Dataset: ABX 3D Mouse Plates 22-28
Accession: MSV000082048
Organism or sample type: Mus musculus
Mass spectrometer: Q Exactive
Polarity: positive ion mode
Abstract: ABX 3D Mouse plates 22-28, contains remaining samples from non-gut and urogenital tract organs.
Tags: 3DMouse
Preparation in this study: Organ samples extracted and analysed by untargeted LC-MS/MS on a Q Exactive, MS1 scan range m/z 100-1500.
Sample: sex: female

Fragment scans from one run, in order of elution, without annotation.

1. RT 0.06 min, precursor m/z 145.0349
55.9347	1
62.9294	2
78.9971	1
84.9597	11
86.9728	1
90.9474	1
97.0074	5
103.9553	2
104.0086	4
116.9963	1
118.9671	2
121.9659	17
122.0190	100
126.9553	2
145.0348	2

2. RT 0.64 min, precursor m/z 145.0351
62.9295	1
72.0810	18
78.9970	2
84.9598	11
97.0075	7
104.0086	4
112.1119	5
121.9658	9
122.0191	100
123.0226	1
145.0348	2

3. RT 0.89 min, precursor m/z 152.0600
70.9419	4
111.0803	5
111.9683	17
112.1372	4
129.9788	4
152.0567	100

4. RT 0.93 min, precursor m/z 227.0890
56.9559	6
58.8875	5
71.0128	5
96.0053	11
203.9382	7
209.0784	13
210.0518	8
212.9864	7
224.9284	6
227.0899	100

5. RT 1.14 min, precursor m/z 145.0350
62.9293	1
72.0810	4
78.9971	1
84.9598	10
97.0075	6
102.9700	2
104.0086	1
117.0698	2
118.0648	1
121.9660	11
122.0191	100
145.0344	2

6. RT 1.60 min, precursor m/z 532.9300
54.9439	6
81.9620	6
140.9947	35
168.9893	100
228.9546	7
266.9662	30
491.7732	7

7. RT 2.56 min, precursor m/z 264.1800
169.1208	100
216.8067	84

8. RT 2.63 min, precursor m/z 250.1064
98.9842	7
232.0965	100
232.9267	8
250.1079	22

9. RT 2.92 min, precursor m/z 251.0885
84.9595	10
149.0958	8
191.1057	8
193.0849	9
223.0123	10
224.9918	10
241.0227	13
242.2718	6
251.0885	100

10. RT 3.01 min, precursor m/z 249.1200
84.9597	20
98.9840	71
122.9838	7
129.8638	4
140.9942	9
174.8995	5
192.9105	19
203.1178	100
204.1202	7
226.9224	5

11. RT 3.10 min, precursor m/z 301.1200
68.0978	3
162.9203	4
193.9349	4
226.0729	21
229.0976	7
240.0879	7
241.0964	100
255.1111	19
256.0963	44
283.1079	47
301.1168	7

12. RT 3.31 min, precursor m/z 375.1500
60.9246	3
152.0703	43
194.0809	100
332.8584	3

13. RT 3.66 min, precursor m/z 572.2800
70.0653	2
84.0806	3
86.0963	13
88.0393	3
104.1068	3
105.1101	2
106.0501	3
110.1395	2
124.9999	3
184.0730	100
185.0766	25
186.0770	3
229.1431	4
361.8728	2
457.6805	2

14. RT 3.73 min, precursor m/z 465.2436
133.0779	3
170.1017	5
194.9879	3
273.2941	3
356.7393	4
447.2320	4
465.2462	100

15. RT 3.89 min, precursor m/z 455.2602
90.0835	7
318.0809	7
378.7877	7
424.2296	7
446.2315	7
455.2642	100

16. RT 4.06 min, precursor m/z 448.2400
106.9749	4
231.1405	5
448.2386	100

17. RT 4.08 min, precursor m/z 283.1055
71.0449	6
81.0700	13
154.9860	7
172.9165	7
192.0625	7
222.9069	7
226.0740	22
229.0966	7
241.0970	100

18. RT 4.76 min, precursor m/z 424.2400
87.9427	5
153.0520	8
199.9012	7
272.8320	7
280.8742	6
405.2209	9
424.2381	100

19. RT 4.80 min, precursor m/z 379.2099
59.0495	49
71.0858	98
79.0547	86
99.0804	84
101.0599	100
117.0697	76
133.0647	60
135.0809	57
149.0600	68
196.7835	50
250.2243	60
343.0424	63

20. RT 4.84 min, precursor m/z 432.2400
70.9224	6
137.0951	7
150.9251	8
181.0314	9
432.2443	100

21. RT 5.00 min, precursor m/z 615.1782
72.0809	5
86.0964	9
104.1074	7
110.0719	6
184.0727	7
278.9929	6
556.1693	14
615.1810	100

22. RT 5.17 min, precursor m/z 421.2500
93.0962	2
391.2475	3
403.2056	2
421.2560	100

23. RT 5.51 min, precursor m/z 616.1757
180.0948	1
433.4243	1
497.1438	1
498.1503	14
499.1526	3
543.1489	1
557.1628	46
558.1666	11
616.1758	100

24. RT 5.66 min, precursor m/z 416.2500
119.0854	100
120.0887	22
268.8765	2
416.2470	19

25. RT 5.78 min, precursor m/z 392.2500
95.8801	7
184.8260	8
218.0505	8
229.0759	10
232.9033	8
309.7883	9
344.9385	8
369.1957	8
392.2484	100

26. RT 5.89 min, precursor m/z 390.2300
167.0291	2
223.0943	2
246.0286	2
390.2325	100

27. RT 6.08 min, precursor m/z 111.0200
55.0547	4
70.9420	16
72.9372	2
77.9989	6
78.9990	2
83.0491	2
87.0040	44
88.0042	100
88.9522	6
89.0018	26
90.9476	1
96.0091	3
97.0094	42
98.0071	10
106.0147	2

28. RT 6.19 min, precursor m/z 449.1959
64.9959	3
68.0165	3
136.9309	26
154.9414	47
172.9522	59
190.9626	15
192.9574	7
210.9677	32
225.0732	4
228.9786	33
281.2246	4
297.2092	3
393.1705	8
399.3716	4
431.1863	5
449.1971	100

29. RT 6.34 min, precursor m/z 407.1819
64.9814	1
255.2745	1
407.1821	100

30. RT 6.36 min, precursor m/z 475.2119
136.9307	19
154.9410	25
172.9520	36
190.9625	5
210.9675	25
228.9786	17
321.2101	6
339.2204	12
433.2004	6
451.2156	4
456.7237	3
457.2036	19
475.2121	100
